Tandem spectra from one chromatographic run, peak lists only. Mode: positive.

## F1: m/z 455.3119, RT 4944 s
>30%: 455.309
5-30%: 315.199	325.209	329.114	395.157	437.190	438.302
<5%: 209.025	267.185	281.171	295.220	323.140	343.163	367.235	381.244	397.234	413.234	446.818

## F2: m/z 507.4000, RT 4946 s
>30%: 462.352	489.425	507.401
5-30%: 335.290	419.367	445.530	447.290	448.329	449.694	461.417	471.403	490.485
<5%: 319.228	377.252	389.207	433.303	463.408	488.540

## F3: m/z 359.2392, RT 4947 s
>30%: 341.250	342.233
5-30%: 123.058	197.079	261.250	271.108	275.170	285.162	287.306	295.258	299.125	300.129	303.136	313.281	314.215	315.175	317.099	323.136

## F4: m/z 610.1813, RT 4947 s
>30%: 285.009	355.068
5-30%: 149.044	221.083	239.094	281.050	283.262	299.061	400.983	415.035	418.993
<5%: 100.112	167.055	225.042	266.998	344.975	373.078	489.053

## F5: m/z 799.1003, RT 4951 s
>30%: 739.643	740.799	780.634	781.675
5-30%: 183.996	411.110	429.243	525.549	553.364	605.513	657.658	669.602	711.740	738.306	755.673	756.772	763.840	782.620

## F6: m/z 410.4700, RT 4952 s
>30%: 410.475
5-30%: 216.954	392.263	393.256
<5%: 100.121	123.089	204.076	222.183	311.160	350.217	351.190	352.171	353.175	365.259	368.924	374.294	375.232	394.239

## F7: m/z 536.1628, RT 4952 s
>30%: 149.044	281.050	299.061	415.035
5-30%: 100.112	167.055	221.083	223.063	239.094	326.963	341.017	344.975	359.027
<5%: 147.065	225.042	355.067	417.855	476.868

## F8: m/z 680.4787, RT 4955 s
>30%: 624.401	662.476	663.477
5-30%: 487.104	593.396	606.429	608.373	620.362	621.515	622.458	623.296	627.032	644.764	645.723
<5%: 563.477	564.631	568.510	576.782

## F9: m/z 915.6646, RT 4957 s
>30%: 469.429
5-30%: 855.861	897.827
<5%: 455.393	470.230	511.755	607.628	721.704	730.249	785.649	827.993	841.762	853.330	857.518	879.833	881.031	897.062	898.857

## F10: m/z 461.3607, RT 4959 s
>30%: 149.023
5-30%: 100.112	181.083	255.119	387.170
<5%: 106.855	107.148	123.041	143.142	167.032	183.061	195.099	215.096	227.285	269.133	282.100	322.195	389.247

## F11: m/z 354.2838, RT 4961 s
>30%: 103.059	175.061	337.238
5-30%: 336.340
<5%: 163.163	335.161

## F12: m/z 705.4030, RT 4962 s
>30%: 184.072	259.064
5-30%: 100.111	123.041	453.216	469.326	579.357
<5%: 149.886	181.082	234.856	237.115	241.159	295.152	307.742	348.102	497.084	525.850	557.372

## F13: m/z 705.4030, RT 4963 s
>30%: 259.032	469.355
5-30%: 184.116	579.406	645.619	687.679
<5%: 385.328	449.407	470.015	531.415	549.495	573.416	575.478	631.498	647.545	671.274	686.858	688.729

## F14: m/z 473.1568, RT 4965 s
>30%: 195.035	237.082
5-30%: 103.075	104.078	116.968	123.041	137.057	181.083	195.099	209.078	255.119	267.120	281.136	296.942	341.156	361.155	417.217
<5%: 193.081

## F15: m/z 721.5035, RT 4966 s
>30%: 184.072
5-30%: 181.083	185.076
<5%: 159.184	171.899	251.111	269.881	322.814	325.168	492.281	712.214

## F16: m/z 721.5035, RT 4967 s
>30%: 661.507	662.941	703.731
5-30%: 183.955	463.132	465.346	491.300	517.414	533.482	573.418	591.467	633.730	665.503	675.582	685.586	689.594	703.054	704.761

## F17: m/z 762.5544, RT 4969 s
>30%: 100.112	184.073
5-30%: 124.999	495.264	551.326
<5%: 185.076	186.078	439.201	607.387

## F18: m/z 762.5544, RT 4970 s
>30%: 663.459
5-30%: 183.964	607.397	744.749
<5%: 184.929	505.228	506.317	577.489	621.470	664.474	702.495	726.717	744.027	745.701

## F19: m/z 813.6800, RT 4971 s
>30%: 183.952	795.714
5-30%: 628.526	753.819	754.709	755.660	794.982	796.801
<5%: 606.611	627.525	630.855	673.462	695.483	725.719	728.542	739.652	752.946	777.753

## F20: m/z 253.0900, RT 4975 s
>30%: 108.926	168.983
5-30%: 100.112	116.968	126.937	132.962	150.973	195.035	211.030
<5%: 109.101	123.080	149.132	179.067	195.100	211.152	217.158	235.128	235.167

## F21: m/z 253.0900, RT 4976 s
>30%: 210.925	235.107
5-30%: 59.072	169.058	179.125	193.039	195.076	197.139	217.103
<5%: 123.112	137.055	153.026	165.151	177.038	196.055	207.109	225.092	236.059

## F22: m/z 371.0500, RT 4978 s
>30%: 259.155	329.014	353.222	355.088
5-30%: 129.041	147.020	195.016	241.148	255.184	268.277	282.935	295.053	297.197	311.091	313.185	335.104	352.376	354.227

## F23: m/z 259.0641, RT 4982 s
>30%: 175.111	199.103	217.035	241.118	242.174
5-30%: 135.049	146.976	151.100	156.901	162.978	185.207	189.210	198.172	199.944	201.191	214.076	216.166	231.122

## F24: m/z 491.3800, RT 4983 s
>30%: 473.394
5-30%: 379.268	391.336	392.328	403.246	417.255	431.443	432.460	433.360	435.336	445.383	449.916	455.212	474.367	482.911
<5%: 333.236	377.235	429.404

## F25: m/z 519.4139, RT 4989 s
>30%: 501.439
5-30%: 253.136	255.055	313.202	371.206	387.109	420.342	431.379	445.349	457.463	459.268	461.246	473.390	474.329	483.382	500.486	502.421	510.833

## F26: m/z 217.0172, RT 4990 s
>30%: 156.999	173.068	175.922	199.103
5-30%: 115.068	143.038	145.057	147.075	155.112	157.943	159.127	161.081	171.179	175.146	181.049	183.134	189.052	200.100

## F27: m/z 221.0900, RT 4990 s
>30%: 118.983	161.030	221.087
5-30%: 179.041
<5%: 90.952	102.952	104.968	116.968	132.999	136.994	160.926	175.111	179.106	203.142

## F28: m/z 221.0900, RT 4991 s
>30%: 161.114	203.132
5-30%: 123.046	149.177	151.069	163.039	165.163	175.156	179.113	193.163
<5%: 97.110	119.086	158.001	164.151	177.143	183.088	185.195	204.134

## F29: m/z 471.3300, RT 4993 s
>30%: 270.299	271.322	411.239	413.313	453.301
5-30%: 209.168	235.065	237.045	267.196	281.156	283.156	331.272	339.184	341.204	369.264	383.250	397.243	454.341

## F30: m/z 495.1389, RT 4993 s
>30%: 259.064	383.139	439.201
5-30%: 327.077
<5%: 95.085	100.112	109.101	114.913	123.041	156.959	209.078	217.017

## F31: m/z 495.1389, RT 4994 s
>30%: 258.957	439.186
5-30%: 477.371
<5%: 259.801	383.192	435.295	437.293	449.409	450.449	459.399	476.476	478.406

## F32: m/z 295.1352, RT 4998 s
>30%: 237.076	277.175
5-30%: 123.159	207.038	220.993	235.112	249.229	253.166	259.184	278.203
<5%: 99.139	137.026	149.096	177.074	179.163	193.211	238.038	263.320

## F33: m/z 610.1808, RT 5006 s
>30%: 285.008	355.068
5-30%: 149.044	221.083	239.094	281.050	283.262	299.060	344.975	400.983	415.035	418.993
<5%: 100.112	167.054	225.042	255.230	266.997	311.293

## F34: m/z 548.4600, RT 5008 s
>30%: 449.408	530.484	531.441
5-30%: 305.258	418.420	448.286	461.326	474.479	475.465	488.396	489.448	490.194	491.159	493.339	505.610	512.280	513.324	532.106

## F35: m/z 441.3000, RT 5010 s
>30%: 269.191	315.191	381.059	423.306	424.333
5-30%: 251.090	253.035	259.028	283.152	309.073	311.174	353.308	367.278	383.225	395.314	396.360	405.267	432.725

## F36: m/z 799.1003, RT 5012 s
>30%: 739.633	740.669	755.578	780.694	781.661
5-30%: 184.055	429.116	524.540	553.584	595.117	605.124	611.327	669.379	711.626	738.728	756.623	765.565	769.637

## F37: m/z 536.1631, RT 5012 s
>30%: 149.044	281.050	299.060	415.035
5-30%: 100.112	167.055	221.083	223.062	225.042	239.094	326.964	341.016	344.975	359.027
<5%: 147.065	355.070	417.856	476.869

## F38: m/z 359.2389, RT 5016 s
>30%: 341.223
5-30%: 122.997	137.052	197.107	211.095	215.165	237.149	271.182	285.141	299.097	301.117	303.233	313.138	314.281	317.240	323.256	331.201	342.233

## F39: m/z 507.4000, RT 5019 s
>30%: 447.419	462.367	489.373	507.406
5-30%: 271.169	377.293	407.109	419.348	433.416	448.461	449.338	450.102	461.327	463.400	471.554	490.371
<5%: 335.232	405.340

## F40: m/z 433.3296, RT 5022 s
>30%: 98.984	149.023
5-30%: 208.952	210.949
<5%: 100.112	109.101	123.041	123.117	151.123	212.946	221.080	239.000	282.207	320.921	322.915	372.803	394.771

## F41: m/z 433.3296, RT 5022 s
>30%: 127.077	141.089	275.094	289.097	320.941	322.930
5-30%: 85.104	148.977	208.939	211.034	293.164	307.209	318.941	373.234	415.337	416.390
<5%: 321.963	345.312

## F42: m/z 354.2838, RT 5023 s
>30%: 103.066	175.064	337.237
5-30%: 336.379
<5%: 119.085	335.200

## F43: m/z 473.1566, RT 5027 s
>30%: 195.035	237.082
5-30%: 100.112	103.075	116.968	123.041	137.057	181.083	209.076	255.120	267.120	296.939	325.161	341.156	361.155	417.217
<5%: 197.076	281.133

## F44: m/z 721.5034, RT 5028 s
>30%: 184.072
5-30%: 100.112	123.042	185.076	255.118	589.385
<5%: 238.037	251.018	310.771	327.131	327.957	461.203	563.253	576.886	577.576	622.365	663.929	712.094

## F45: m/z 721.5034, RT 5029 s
>30%: 184.053	591.444	633.705	661.577	685.658	703.565
5-30%: 184.936	517.318	533.426	575.603	647.517	659.567	660.808	663.468	664.559	689.529	702.781	704.567

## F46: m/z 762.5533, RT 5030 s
>30%: 100.112	184.072
5-30%: 495.263	551.325
<5%: 104.107	124.999	185.076	186.076	439.202	607.387

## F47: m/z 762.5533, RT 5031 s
>30%: 663.488
5-30%: 184.002	607.479	744.667
<5%: 185.034	283.110	505.226	506.244	507.277	577.600	664.538	665.696	702.608	704.599	743.626	745.616

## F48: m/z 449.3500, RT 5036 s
>30%: 449.356
5-30%: 95.085	109.100	123.116	149.023	150.026	431.340
<5%: 121.102	121.856	123.012	125.094	151.147	186.889	235.243	283.142	291.021	387.304	389.220

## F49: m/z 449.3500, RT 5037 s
>30%: 141.054	142.091	289.166	290.157	291.138	309.193	389.341	431.337
5-30%: 85.059	99.090	100.079	143.172	307.238	308.240	391.312	403.378	432.341	433.125

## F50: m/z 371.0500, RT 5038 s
>30%: 259.176	328.988	353.186	355.079
5-30%: 128.984	147.037	195.016	241.092	255.199	268.264	283.154	295.025	297.190	311.103	313.212	329.657	352.421	354.243

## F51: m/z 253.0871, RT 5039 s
>30%: 108.926	168.983
5-30%: 100.112	116.968	126.937	132.963	195.035	211.030
<5%: 95.085	109.101	121.101	123.080	149.132	150.973	179.067	195.100	211.153	235.165

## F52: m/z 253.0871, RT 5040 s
>30%: 210.958	235.117
5-30%: 168.939	179.067	192.991	194.982	207.197	217.197
<5%: 123.068	137.048	165.101	177.067	181.042	194.169	197.151	210.089	225.135	236.182

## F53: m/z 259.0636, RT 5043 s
>30%: 216.985	241.158	242.154
5-30%: 145.105	156.960	171.101	177.181	181.092	187.092	199.213	201.919	213.064	215.144	224.019	227.206	230.261	231.118	243.038

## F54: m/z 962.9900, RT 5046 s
>30%: 904.978	927.770	944.867	945.732
5-30%: 647.548	662.638	706.697	717.745	754.849	832.885	845.583	899.995	902.707	903.525	914.392	918.612	926.696	946.870

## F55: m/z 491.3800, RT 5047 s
>30%: 431.303	473.328
5-30%: 333.225	377.231	391.360	392.289	403.330	417.351	432.392	433.351	435.285	450.004	455.331	456.252	474.329	482.826
<5%: 221.098	449.366

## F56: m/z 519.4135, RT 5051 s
>30%: 501.461
5-30%: 253.125	255.212	313.211	327.211	387.242	420.279	431.503	445.329	457.512	459.437	461.345	473.566	477.443	500.604	502.411	503.347	511.249

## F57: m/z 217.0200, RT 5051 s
>30%: 217.017
5-30%: 155.070
<5%: 98.975	111.044	114.091	157.096	157.934	158.012	173.080	174.970	175.111	175.984	199.100

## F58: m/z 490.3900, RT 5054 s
>30%: 391.315	445.391	472.349	473.356
5-30%: 149.033	402.329	403.265	427.133	430.278	431.171	432.354	433.353	434.145	444.236	449.986	455.296	471.660	481.348

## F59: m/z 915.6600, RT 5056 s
>30%: 469.365
5-30%: 855.899	897.808
<5%: 455.441	699.921	711.550	741.647	769.661	815.490	830.708	833.819	841.414	853.985	854.998	857.071	885.361	897.063	898.678

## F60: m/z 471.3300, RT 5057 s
>30%: 270.238	271.221	413.269	453.330	454.354
5-30%: 195.103	209.025	267.172	281.169	297.143	323.300	325.135	330.220	339.264	383.237	386.261	397.204	411.210

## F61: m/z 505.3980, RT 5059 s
>30%: 487.474
5-30%: 193.212	283.077	416.051	417.391	418.416	431.473	445.275	446.176	447.124	460.339	461.391	469.472	488.409
<5%: 311.305	375.343	405.165	471.166

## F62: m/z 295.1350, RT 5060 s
>30%: 237.057	277.171
5-30%: 123.050	137.089	149.048	207.087	221.099	235.076	249.181	253.115	259.158
<5%: 139.112	159.097	178.991	181.005	251.289	276.327	278.165

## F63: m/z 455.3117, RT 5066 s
>30%: 315.243	325.185	395.094	437.364	438.320
5-30%: 209.090	251.164	261.257	267.148	307.259	309.360	323.202	329.286	367.266	379.264	381.216	397.290	413.348

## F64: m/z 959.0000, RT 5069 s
>30%: 812.634	898.821	899.672	900.729	940.862	941.920
5-30%: 595.688	685.592	765.261	772.646	785.667	843.696	870.739	897.607	912.894	913.515	917.089	922.825

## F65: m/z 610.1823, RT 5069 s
>30%: 149.044	221.083	281.050	285.008	299.060	355.068
5-30%: 167.054	225.042	239.094	266.998	283.262	326.964	344.975	400.983	415.035	418.994
<5%: 100.112	255.231

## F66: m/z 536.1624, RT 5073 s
>30%: 149.044	281.050	299.061	415.035
5-30%: 167.055	221.084	223.063	239.094	326.965	341.016	344.975	359.027	476.868
<5%: 100.112	147.065	225.041	355.068	417.857

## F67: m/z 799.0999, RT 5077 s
>30%: 739.714	740.666	780.708	781.734
5-30%: 184.097	429.172	605.113	657.576	669.535	699.673	710.813	711.664	725.719	738.738	741.596	755.688	756.622	782.685

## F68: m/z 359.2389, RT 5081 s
>30%: 271.114	299.073	341.206	342.258
5-30%: 123.018	137.031	197.061	221.074	237.118	255.174	285.238	300.125	301.198	313.269	314.249	317.083	323.224	325.159

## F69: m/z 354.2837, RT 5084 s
>30%: 103.054	175.022	337.199
5-30%: 336.355
<5%: 335.097

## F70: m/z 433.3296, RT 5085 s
>30%: 127.040	141.020	275.055	289.044	320.900	322.866
5-30%: 99.063	148.944	210.941	293.111	307.149	318.920	415.307	416.337
<5%: 289.721	345.211	359.193	373.303

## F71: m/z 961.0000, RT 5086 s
>30%: 943.003	943.888
5-30%: 441.262	756.634	841.758	845.708	898.239	900.993	901.822	903.096	925.206	926.038
<5%: 349.199	546.480	632.516	870.814	891.789	944.537

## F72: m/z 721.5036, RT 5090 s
>30%: 184.072
5-30%: 123.041	185.076	549.319
<5%: 100.112	125.001	137.057	154.816	211.094	211.238	235.842	286.691	302.157	338.279	354.358	493.126	605.390	627.590

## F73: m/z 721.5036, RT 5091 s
>30%: 485.328	661.458	703.680
5-30%: 184.157	469.330	491.546	533.483	535.166	595.471	597.535	633.611	645.501	647.444	662.612	663.496	664.820	702.991	704.409

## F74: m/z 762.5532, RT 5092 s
>30%: 100.112	184.072
5-30%: 495.264	551.325
<5%: 124.999	185.076	186.077	439.204	607.388

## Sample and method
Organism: Mus musculus
MS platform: LTQ Orbitrap Velos
Preparation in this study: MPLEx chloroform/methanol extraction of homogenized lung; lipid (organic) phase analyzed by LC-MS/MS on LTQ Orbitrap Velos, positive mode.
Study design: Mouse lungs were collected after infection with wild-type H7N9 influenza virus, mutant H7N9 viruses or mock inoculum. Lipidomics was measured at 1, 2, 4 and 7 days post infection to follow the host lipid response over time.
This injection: method: lipidomics LC-MS/MS positive mode, LTQ Orbitrap Velos; time: 2 days; material: lung
Project: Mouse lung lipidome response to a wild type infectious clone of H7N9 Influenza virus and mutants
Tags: omics, lipidomics, H7N9
Accession: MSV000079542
